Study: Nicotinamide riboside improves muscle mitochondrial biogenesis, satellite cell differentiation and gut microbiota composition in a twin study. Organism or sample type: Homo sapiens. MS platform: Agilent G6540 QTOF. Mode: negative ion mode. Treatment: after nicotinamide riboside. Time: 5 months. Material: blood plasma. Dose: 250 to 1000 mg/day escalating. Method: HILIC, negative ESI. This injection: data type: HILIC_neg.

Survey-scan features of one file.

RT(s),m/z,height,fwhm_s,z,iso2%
124,665.001,8.2e2,18,-,-
124,777.010,8.1e2,15,-,-
125,356.995,1.2e3,23,-,-
125,540.994,1.1e3,23,-,-
125,348.992,1.1e3,10,-,-
125,256.988,1.1e3,31,-,-
125,731.000,1.0e3,20,-,-
125,849.002,8.6e2,5,-,-
125,296.998,1.2e3,15,-,-
125,584.998,1.1e3,42,-,-
125,518.995,1.1e3,24,-,-
125,586.998,9.5e2,21,-,-
125,496.997,8.3e2,19,-,-
126,468.992,9.8e2,7,-,-
126,442.995,9.4e2,10,-,-
126,434.993,9.3e2,5,-,-
126,628.999,8.8e2,44,-,-
126,498.990,8.3e2,4,-,-
126,474.992,8.1e2,6,-,-
126,284.995,8.0e2,24,-,-
126,332.997,1.2e3,84,-,-
127,368.990,8.7e2,5,-,-
128,576.996,9.6e2,13,-,-
128,556.998,9.0e2,30,-,-
128,322.990,8.5e2,12,-,-
128,641.006,9.6e2,13,-,-
128,669.001,8.6e2,6,-,-
128,610.999,8.2e2,15,-,-
129,504.997,9.7e2,15,-,-
129,464.995,9.6e2,17,-,-
129,414.999,9.0e2,12,-,-
130,651.003,1.0e3,17,-,-
130,687.003,8.8e2,16,-,-
130,679.006,8.7e2,15,-,-
130,288.994,8.5e2,17,-,-
130,228.992,8.1e2,19,-,-
130,600.999,9.8e2,20,-,-
130,524.998,9.6e2,22,-,-
130,396.993,9.4e2,10,-,-
130,638.996,9.3e2,48,-,-
130,755.000,8.3e2,4,-,-
130,446.997,8.2e2,16,-,-
130,743.001,8.1e2,6,-,-
131,492.994,9.9e2,23,-,-
131,118.993,8.6e2,16,-,-
131,473.001,1.2e3,9,-,-
131,355.001,1.0e3,11,-,-
131,531.001,1.0e3,20,-,-
131,412.993,9.0e2,13,-,-
131,757.003,8.8e2,37,-,-
131,428.988,8.3e2,4,-,-
131,811.007,8.3e2,8,-,-
131,795.001,8.1e2,18,-,-
132,346.994,9.6e2,46,-,-
132,583.002,8.2e2,3,-,-
132,693.007,8.1e2,10,-,-
133,558.994,9.8e2,18,-,-
133,550.995,9.2e2,24,-,-
133,341.001,8.2e2,4,-,-
133,446.991,9.4e2,19,-,-
133,388.990,9.3e2,13,-,-
133,466.995,8.7e2,17,-,-
133,544.993,8.4e2,7,-,-
133,292.987,8.4e2,18,-,-
134,533.000,9.9e2,23,-,-
134,418.991,9.6e2,16,-,-
134,470.998,1.1e3,19,-,-
134,575.003,9.9e2,13,-,-
134,484.997,9.4e2,12,-,-
134,402.992,8.4e2,12,-,-
134,769.007,8.4e2,24,-,-
135,248.962,1.0e3,19,-,-
135,551.002,9.4e2,7,-,-
135,689.001,9.4e2,17,-,-
135,428.998,9.0e2,2,-,-
136,721.006,1.0e3,19,-,-
136,414.997,8.8e2,15,-,-
136,366.997,9.6e2,3,-,-
136,669.000,9.3e2,14,-,-
136,406.998,9.2e2,5,-,-
136,869.015,8.1e2,4,-,-
136,352.991,8.0e2,14,-,-
137,480.999,1.1e3,11,-,-
137,538.996,9.7e2,12,-,-
137,737.005,8.5e2,7,-,-
137,522.998,1.2e3,50,-,-
137,537.005,1.0e3,4,-,-
137,320.999,8.9e2,9,-,-
137,463.004,8.4e2,4,-,-
138,368.994,1.1e3,6,-,-
138,457.000,1.0e3,7,-,-
138,558.997,1.0e3,9,-,-
138,450.995,1.0e3,18,-,-
138,462.995,8.9e2,34,-,-
139,338.994,1.1e3,26,-,-
139,684.995,1.0e3,32,-,-
139,590.991,8.7e2,7,-,-
139,386.991,8.2e2,8,-,-
139,314.990,1.1e3,20,-,-
139,596.999,9.9e2,19,-,-
